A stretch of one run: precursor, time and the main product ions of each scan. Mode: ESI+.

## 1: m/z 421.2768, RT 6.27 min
1. 79.0519:6
2. 149.0699:6
3. 149.0924:19
4. 149.1292:6
5. 177.1488:6
6. 180.9859:9
7. 189.1221:8
8. 215.1764:6
9. 229.1897:6
10. 261.1862:7
11. 357.2747:100
12. 358.2760:25
13. 359.2817:6
14. 376.3177:14
15. 378.3337:7
16. 403.2578:11
17. 411.1921:14
18. 413.2333:13

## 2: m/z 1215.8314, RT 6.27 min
1. 431.2539:19
2. 432.2586:4
3. 631.9076:6
4. 823.5363:100
5. 824.5422:58
6. 825.5502:15

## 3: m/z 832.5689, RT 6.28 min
1. 299.2559:64
2. 300.2605:16
3. 357.2777:5
4. 379.2186:6
5. 422.2649:35
6. 423.2672:8
7. 440.2755:100
8. 441.2777:22
9. 442.2821:6

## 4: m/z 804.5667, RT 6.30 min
1. 357.2754:10
2. 408.3072:12
3. 409.3115:9
4. 410.3238:4
5. 413.2647:100
6. 414.2666:26
7. 415.2789:26
8. 416.2837:4
9. 433.2924:7

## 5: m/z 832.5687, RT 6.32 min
1. 155.0062:6
2. 229.0417:7
3. 268.2651:6
4. 299.2554:51
5. 300.2623:15
6. 337.1033:12
7. 357.2784:9
8. 367.2343:9
9. 379.2184:10
10. 413.2641:11
11. 422.2654:34
12. 423.2610:6
13. 437.2571:11
14. 440.2739:100
15. 441.1977:5
16. 441.2688:33
17. 443.2755:6
18. 444.3025:6

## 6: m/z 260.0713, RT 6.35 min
1. 130.0606:33
2. 143.0683:14
3. 158.0573:22
4. 159.0639:21
5. 170.0563:21
6. 172.0701:15
7. 174.0332:32
8. 175.0423:34
9. 200.0682:23
10. 202.0282:41
11. 203.0368:72
12. 204.0421:21
13. 212.0675:20
14. 216.0443:95
15. 217.0485:22
16. 230.0249:40
17. 245.0471:100
18. 246.0514:21

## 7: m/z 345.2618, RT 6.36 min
1. 79.0407:5
2. 93.0633:12
3. 97.0631:6
4. 105.0289:100
5. 105.0793:6
6. 107.0772:7
7. 109.0961:10
8. 111.0846:4
9. 121.0831:5
10. 131.0810:5
11. 135.1126:12
12. 163.0722:20
13. 164.0752:12
14. 241.1909:5
15. 260.2063:5
16. 266.1042:5
17. 277.2113:5
18. 337.2209:6

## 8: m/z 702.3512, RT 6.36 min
1. 149.0576:4
2. 163.0704:39
3. 164.0769:6
4. 233.0806:4
5. 335.1395:3
6. 337.1012:7
7. 343.1523:7
8. 363.2231:4
9. 365.1308:8
10. 392.2513:4
11. 407.0557:3
12. 413.2570:4
13. 464.1870:4
14. 504.1847:3
15. 546.3110:4
16. 604.3248:5
17. 674.3393:4
18. 702.3518:100

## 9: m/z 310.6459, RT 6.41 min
1. 105.0607:10
2. 145.0965:21
3. 202.0194:10
4. 204.0282:9
5. 213.1600:12
6. 220.0234:10
7. 224.0762:19
8. 227.1793:9
9. 230.0095:20
10. 232.0396:12
11. 238.0354:27
12. 240.0538:17
13. 248.0220:26
14. 250.0531:13
15. 266.0327:100
16. 267.0320:11
17. 284.0402:28
18. 285.0451:18

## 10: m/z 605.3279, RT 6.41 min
1. 214.0438:100
2. 215.0446:9
3. 232.0552:5
4. 413.2623:27
5. 414.2663:9
6. 431.2748:5
7. 605.3292:30

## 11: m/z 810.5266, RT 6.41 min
1. 223.1606:10
2. 248.0955:10
3. 335.2202:11
4. 337.1071:51
5. 452.2206:12
6. 494.2314:10
7. 495.2959:16
8. 497.3234:15
9. 499.3319:16
10. 540.1649:13
11. 570.4795:12
12. 572.7195:12
13. 585.3796:10
14. 635.8069:11
15. 641.2159:11
16. 739.2070:10
17. 808.4677:14
18. 810.5287:100

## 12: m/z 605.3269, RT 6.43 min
1. 214.0453:100
2. 215.0458:17
3. 413.2642:48
4. 414.2635:13
5. 431.2750:12
6. 605.3283:30

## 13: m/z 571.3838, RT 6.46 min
1. 168.1732:12
2. 169.1140:8
3. 184.0664:12
4. 187.0803:10
5. 200.0482:12
6. 202.1557:41
7. 203.1813:9
8. 313.2701:9
9. 315.2378:100
10. 316.2438:12
11. 337.0970:23
12. 343.2314:18
13. 344.2365:8
14. 365.1333:11
15. 385.3128:8
16. 415.2505:9
17. 420.7995:8
18. 450.0766:9

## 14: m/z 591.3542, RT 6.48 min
1. 86.0905:10
2. 188.1397:36
3. 189.1073:8
4. 222.1248:49
5. 239.1350:7
6. 250.1211:7
7. 270.0553:8
8. 301.1535:7
9. 324.6721:8
10. 335.2091:100
11. 336.2150:17
12. 337.0983:24
13. 363.2060:64
14. 364.1993:9
15. 416.7083:7
16. 439.2989:7
17. 473.1936:8
18. 589.4464:13

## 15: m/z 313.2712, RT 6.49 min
1. 77.0351:10
2. 91.0489:7
3. 91.0712:5
4. 95.0819:14
5. 105.0294:69
6. 105.0646:9
7. 107.0807:17
8. 109.0965:6
9. 110.0633:5
10. 111.1139:4
11. 119.0834:8
12. 121.0968:5
13. 131.0809:7
14. 133.0991:5
15. 137.0974:5
16. 147.1113:7
17. 149.0555:100
18. 150.0574:11

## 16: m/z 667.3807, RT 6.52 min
1. 337.1024:100
2. 338.1089:18
3. 339.1114:5
4. 351.2471:5
5. 353.2623:51
6. 354.2708:14

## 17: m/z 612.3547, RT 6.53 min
1. 145.0962:5
2. 162.0516:100
3. 190.0464:40
4. 191.0479:6
5. 208.0562:53
6. 209.0603:5
7. 369.2724:4
8. 583.2095:4

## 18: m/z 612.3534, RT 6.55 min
1. 103.0382:6
2. 123.0444:6
3. 162.0520:100
4. 190.0462:54
5. 206.0672:7
6. 208.0583:72
7. 209.0619:7
8. 275.1886:5
9. 280.1574:6
10. 282.2698:15
11. 285.1134:6
12. 317.1671:7
13. 325.1738:6
14. 337.1110:11
15. 337.2493:16
16. 345.1715:6
17. 348.9300:6
18. 400.2635:7

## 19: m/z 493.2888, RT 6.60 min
1. 81.0656:6
2. 95.0799:4
3. 98.9780:6
4. 119.0823:4
5. 149.0939:8
6. 155.0075:13
7. 184.0701:100
8. 188.1401:5
9. 201.1602:6
10. 210.9749:5
11. 222.1235:13
12. 245.2319:4
13. 271.1305:4
14. 299.2696:6
15. 335.2207:4
16. 462.8196:5

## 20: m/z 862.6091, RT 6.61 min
1. 117.0856:22
2. 131.0659:100
3. 175.1299:30
4. 189.1056:19
5. 215.1604:5
6. 247.1540:12
7. 248.1660:10
8. 321.2763:5
9. 337.1054:6
10. 381.2400:6
11. 439.2708:6
12. 445.2344:5
13. 465.9854:5
14. 491.2400:5
15. 557.1005:5
16. 632.3384:5
17. 636.2876:5
18. 862.6066:25

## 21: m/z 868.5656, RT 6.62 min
1. 104.1074:14
2. 119.0804:15
3. 171.1070:12
4. 247.1481:13
5. 278.2135:12
6. 337.1053:14
7. 362.2104:11
8. 365.1229:15
9. 365.1967:15
10. 454.2871:15
11. 460.3015:11
12. 487.0284:11
13. 518.2985:12
14. 543.3718:11
15. 583.3255:12
16. 810.9977:11
17. 865.4896:11
18. 868.5603:100

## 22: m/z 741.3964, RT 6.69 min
1. 337.1024:100
2. 338.1051:18
3. 339.1087:7
4. 427.2788:15

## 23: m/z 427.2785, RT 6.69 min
1. 95.0782:9
2. 133.0953:8
3. 147.1110:10
4. 149.0961:11
5. 151.0697:18
6. 162.1319:10
7. 168.0738:9
8. 175.1080:8
9. 189.1272:14
10. 198.1142:8
11. 201.1229:16
12. 223.1692:8
13. 228.9470:8
14. 261.0092:9
15. 282.1337:8
16. 302.1522:9
17. 308.2925:8
18. 427.2775:100

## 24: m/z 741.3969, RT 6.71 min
1. 104.0994:15
2. 109.0974:8
3. 294.2598:7
4. 337.1005:100
5. 338.1077:20
6. 350.1960:7
7. 351.2476:19
8. 355.1129:7
9. 385.2235:10
10. 413.2159:17
11. 427.3098:7
12. 428.2809:6
13. 431.2920:7
14. 492.7971:7
15. 514.2369:8
16. 628.3911:7
17. 639.2386:6
18. 709.4653:7

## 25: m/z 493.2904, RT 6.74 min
1. 98.9794:8
2. 104.1024:18
3. 124.9947:9
4. 155.0050:12
5. 184.0697:100
6. 258.1110:5
7. 313.2765:6
8. 478.3187:4

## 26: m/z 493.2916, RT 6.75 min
1. 95.0793:5
2. 98.9782:5
3. 104.1020:14
4. 124.9957:10
5. 155.0052:11
6. 184.0695:100

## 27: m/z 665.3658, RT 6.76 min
1. 337.1047:41
2. 338.1018:7
3. 349.2298:5
4. 351.2494:100
5. 352.2509:23
6. 353.2607:7

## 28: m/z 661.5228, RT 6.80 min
1. 121.0617:8
2. 123.1197:8
3. 135.1118:11
4. 139.1479:9
5. 167.0649:8
6. 175.1423:11
7. 189.1571:7
8. 201.1687:8
9. 261.2181:26
10. 279.2299:100
11. 280.2351:34
12. 320.2267:9
13. 337.1017:94
14. 347.2115:9
15. 349.2406:14
16. 351.2490:57
17. 352.2541:12
18. 476.3515:16

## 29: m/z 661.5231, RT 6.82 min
1. 95.0829:7
2. 121.0982:5
3. 137.1266:5
4. 149.1280:8
5. 161.1292:5
6. 243.2061:7
7. 261.2169:21
8. 279.2283:100
9. 280.2343:19
10. 281.2370:5
11. 297.2413:26
12. 298.2459:9
13. 329.2616:5
14. 337.1014:37
15. 347.2481:12
16. 349.2300:9
17. 351.2483:33
18. 365.1317:6

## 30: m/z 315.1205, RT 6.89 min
1. 105.0293:100
2. 106.0334:7
3. 119.0222:5
4. 149.0558:81
5. 149.0802:6
6. 150.0563:10

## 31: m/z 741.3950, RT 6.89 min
1. 337.1021:100
2. 338.1045:15
3. 427.2796:11
4. 428.2835:5

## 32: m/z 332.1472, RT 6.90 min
1. 105.0286:63
2. 106.0309:6
3. 149.0555:100
4. 150.0588:12

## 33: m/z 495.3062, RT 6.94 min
1. 98.9793:42
2. 99.0309:9
3. 107.0831:10
4. 123.0940:10
5. 124.0723:11
6. 155.0068:100
7. 161.1322:12
8. 161.1655:11
9. 170.0957:10
10. 184.0684:27
11. 200.9916:11
12. 215.0331:12
13. 218.1837:10
14. 223.1635:10
15. 331.1707:15
16. 376.2148:10
17. 408.3705:9
18. 425.3303:14

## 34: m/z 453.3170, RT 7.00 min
1. 93.0651:5
2. 109.0929:4
3. 111.1134:5
4. 115.0305:18
5. 121.0946:5
6. 123.0373:7
7. 123.1102:6
8. 137.0549:14
9. 157.0975:9
10. 177.1579:5
11. 179.1057:5
12. 197.1273:9
13. 199.1426:4
14. 201.1556:5
15. 237.0986:4
16. 239.1780:5
17. 399.3268:6
18. 453.3157:100

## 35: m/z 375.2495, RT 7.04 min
1. 105.0295:5
2. 123.0750:9
3. 149.0584:4
4. 151.0709:100
5. 152.0735:10
6. 177.0902:7
7. 191.1027:16
8. 205.1186:10

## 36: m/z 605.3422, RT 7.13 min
1. 291.2252:11
2. 292.2277:4
3. 337.1021:100
4. 338.1050:20
5. 339.1115:6
6. 365.1335:6

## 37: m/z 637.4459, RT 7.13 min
1. 103.0714:15
2. 130.0468:10
3. 131.0648:23
4. 143.1101:10
5. 175.1258:21
6. 185.1124:11
7. 193.1110:9
8. 279.2303:14
9. 319.2215:13
10. 331.2777:14
11. 337.1015:100
12. 337.1445:18
13. 338.1061:10
14. 355.2093:12
15. 365.1318:32
16. 366.1360:26
17. 634.3111:16
18. 635.3970:17

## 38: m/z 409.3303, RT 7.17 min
1. 81.0609:8
2. 95.0683:7
3. 109.0617:7
4. 119.0824:10
5. 123.0377:100
6. 123.0732:10
7. 137.0552:19
8. 149.0570:20
9. 149.1281:9
10. 163.0680:18
11. 163.1391:7
12. 163.9953:8
13. 172.9503:8
14. 177.1264:13
15. 203.1712:8
16. 215.0166:14
17. 252.1680:19
18. 343.2144:8

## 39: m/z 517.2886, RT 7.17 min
1. 90.9712:7
2. 95.0811:9
3. 155.0042:14
4. 169.1083:10
5. 176.9882:16
6. 195.0008:23
7. 251.0256:15
8. 252.0249:8
9. 261.0966:7
10. 333.2328:9
11. 363.2474:7
12. 366.1365:9
13. 398.2512:7
14. 425.2443:10
15. 499.3568:10
16. 502.3408:9
17. 515.3156:100
18. 517.2913:29

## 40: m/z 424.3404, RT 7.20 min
1. 95.0823:12
2. 105.0671:13
3. 119.0818:12
4. 121.0964:18
5. 135.1120:19
6. 147.1134:19
7. 175.1450:16
8. 177.1233:14
9. 189.1599:14
10. 201.1614:17
11. 215.1765:26
12. 229.1560:16
13. 235.1645:15
14. 261.1852:12
15. 275.1961:12
16. 339.2663:14
17. 371.2902:100
18. 372.2914:22

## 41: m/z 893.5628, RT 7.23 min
1. 485.3068:5
2. 487.2534:100
3. 488.2558:30
4. 489.2508:30
5. 490.2520:8

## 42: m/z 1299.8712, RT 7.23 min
1. 487.2540:100
2. 488.2586:25
3. 489.2503:25
4. 490.2535:5
5. 893.5627:25
6. 894.5689:15
7. 895.5622:10

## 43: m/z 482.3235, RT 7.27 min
1. 107.0832:10
2. 123.0414:10
3. 149.0901:10
4. 151.0714:44
5. 163.0190:9
6. 190.0500:9
7. 203.1759:12
8. 310.3109:25
9. 311.3137:9
10. 337.1014:21
11. 341.3076:100
12. 342.3098:18
13. 381.2625:9
14. 415.2519:9
15. 416.2533:17
16. 433.2556:9
17. 451.2674:19
18. 452.2820:19

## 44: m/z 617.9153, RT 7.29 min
1. 175.1331:5
2. 249.1321:5
3. 277.1782:5
4. 291.2207:6
5. 337.1021:100
6. 338.1055:23
7. 339.1056:5
8. 615.3596:7

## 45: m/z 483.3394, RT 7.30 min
1. 149.0873:9
2. 151.0743:39
3. 152.0745:17
4. 165.0849:8
5. 179.0357:10
6. 285.2867:8
7. 313.1947:11
8. 331.1625:10
9. 337.0998:20
10. 341.3074:12
11. 342.3042:9
12. 376.7466:9
13. 381.2569:11
14. 435.2671:10
15. 435.2979:26
16. 437.2480:11
17. 464.3494:8
18. 483.3412:100

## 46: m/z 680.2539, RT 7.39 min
1. 337.1026:43
2. 338.1046:8
3. 365.1331:100
4. 366.1368:21

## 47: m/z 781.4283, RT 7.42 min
1. 337.1040:48
2. 338.1066:7
3. 455.3312:5
4. 467.3113:100
5. 468.3151:29
6. 469.3166:5

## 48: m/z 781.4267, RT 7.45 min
1. 337.1016:21
2. 338.1067:10
3. 349.2216:4
4. 365.1314:5
5. 455.3330:100
6. 456.3363:21
7. 467.3083:76
8. 468.3135:24

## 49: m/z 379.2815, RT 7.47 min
1. 81.0697:8
2. 123.0409:100
3. 123.0818:7
4. 131.0159:7
5. 137.0598:11
6. 149.0172:6
7. 163.0797:6
8. 164.0774:6
9. 165.9883:8
10. 203.0138:6
11. 205.0724:7
12. 227.1492:5
13. 251.1325:6
14. 279.2052:7
15. 289.1598:6
16. 327.2489:7
17. 357.2235:13
18. 359.4347:6

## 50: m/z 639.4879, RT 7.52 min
1. 149.0608:8
2. 323.2407:4
3. 337.1026:100
4. 337.1479:4
5. 338.1095:25
6. 339.1064:7
7. 339.2196:24
8. 341.2527:5
9. 357.2283:58
10. 358.2356:10
11. 375.2398:38
12. 376.2451:9
13. 637.3876:4
14. 639.4879:13

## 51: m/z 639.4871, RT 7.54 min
1. 79.0381:6
2. 121.1059:7
3. 149.0495:5
4. 159.1067:6
5. 174.0426:6
6. 277.2079:6
7. 324.2847:10
8. 325.1193:7
9. 327.1494:6
10. 337.1019:100
11. 338.1102:29
12. 355.2333:6
13. 357.2346:13
14. 359.2499:10
15. 365.1643:6
16. 375.2380:28
17. 376.2546:6
18. 637.3988:6

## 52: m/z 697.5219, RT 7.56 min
1. 80.9462:2
2. 130.0421:2
3. 131.0647:2
4. 149.1252:2
5. 175.1307:2
6. 280.2341:4
7. 294.1542:2
8. 297.1906:2
9. 337.1021:9
10. 338.0977:3
11. 365.1315:3
12. 381.2326:2
13. 383.2223:2
14. 398.2644:2
15. 487.2657:2
16. 598.3837:2
17. 649.4100:2
18. 697.5204:100

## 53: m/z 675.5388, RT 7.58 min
1. 163.0724:7
2. 261.2197:9
3. 279.2287:43
4. 280.2360:7
5. 297.2383:8
6. 329.2635:6
7. 337.1008:43
8. 365.1341:100
9. 366.1387:5

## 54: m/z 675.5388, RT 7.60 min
1. 163.0719:7
2. 243.2046:6
3. 279.2296:22
4. 297.2383:6
5. 329.2662:5
6. 337.1019:41
7. 365.1341:100

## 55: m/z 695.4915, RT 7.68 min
1. 99.0787:30
2. 117.0835:24
3. 154.1291:20
4. 191.1765:20
5. 215.1445:19
6. 233.1704:63
7. 291.2094:39
8. 329.2620:19
9. 337.1031:94
10. 353.0523:19
11. 365.1348:100
12. 366.1330:23
13. 381.1082:44
14. 383.1562:19
15. 619.4113:18
16. 633.2365:18
17. 692.4651:20
18. 693.4894:41

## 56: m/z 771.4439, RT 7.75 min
1. 184.0707:9
2. 337.1013:100
3. 338.1068:21
4. 457.3298:19
5. 458.3304:6

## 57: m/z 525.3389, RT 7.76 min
1. 98.9845:7
2. 110.0913:6
3. 131.0649:7
4. 133.0876:6
5. 143.0839:8
6. 162.1339:6
7. 180.9120:7
8. 181.1509:10
9. 212.1523:7
10. 229.0442:7
11. 237.0427:7
12. 251.1013:7
13. 302.2163:7
14. 311.2774:7
15. 328.1994:6
16. 355.2136:6
17. 457.3297:11
18. 525.3381:100

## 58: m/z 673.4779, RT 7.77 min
1. 149.0566:25
2. 161.0638:9
3. 163.0705:13
4. 219.2052:8
5. 233.1712:11
6. 279.2283:22
7. 297.2426:14
8. 333.2053:8
9. 337.1071:20
10. 348.1821:8
11. 359.2493:13
12. 365.1344:100
13. 366.1344:22
14. 388.2088:8
15. 416.2870:9
16. 521.3167:9
17. 530.4219:14
18. 671.3973:8

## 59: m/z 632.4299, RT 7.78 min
1. 99.0778:5
2. 147.0587:5
3. 175.1281:10
4. 208.1097:5
5. 233.1721:15
6. 246.1219:5
7. 251.1783:5
8. 254.1382:5
9. 295.2431:5
10. 308.6798:5
11. 337.1031:100
12. 338.0998:7
13. 343.2222:5
14. 365.1343:10
15. 414.3582:5
16. 540.8717:5
17. 625.2560:5
18. 630.3774:6

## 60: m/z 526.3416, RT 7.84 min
1. 97.0955:12
2. 124.1112:12
3. 151.9476:11
4. 153.0862:11
5. 177.0142:11
6. 184.0751:14
7. 189.0861:11
8. 191.0980:10
9. 207.0190:11
10. 228.0893:15
11. 265.2497:10
12. 279.1255:10
13. 310.6861:12
14. 348.2504:13
15. 404.3408:12
16. 484.3811:11
17. 524.3049:12
18. 526.3390:100

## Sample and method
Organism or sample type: Mus musculus
Instrument: maXis
Strain: C57BL/6NHsd
Material: feces
Study: Letrozole Treated Mice Fecal Metabolome
Repository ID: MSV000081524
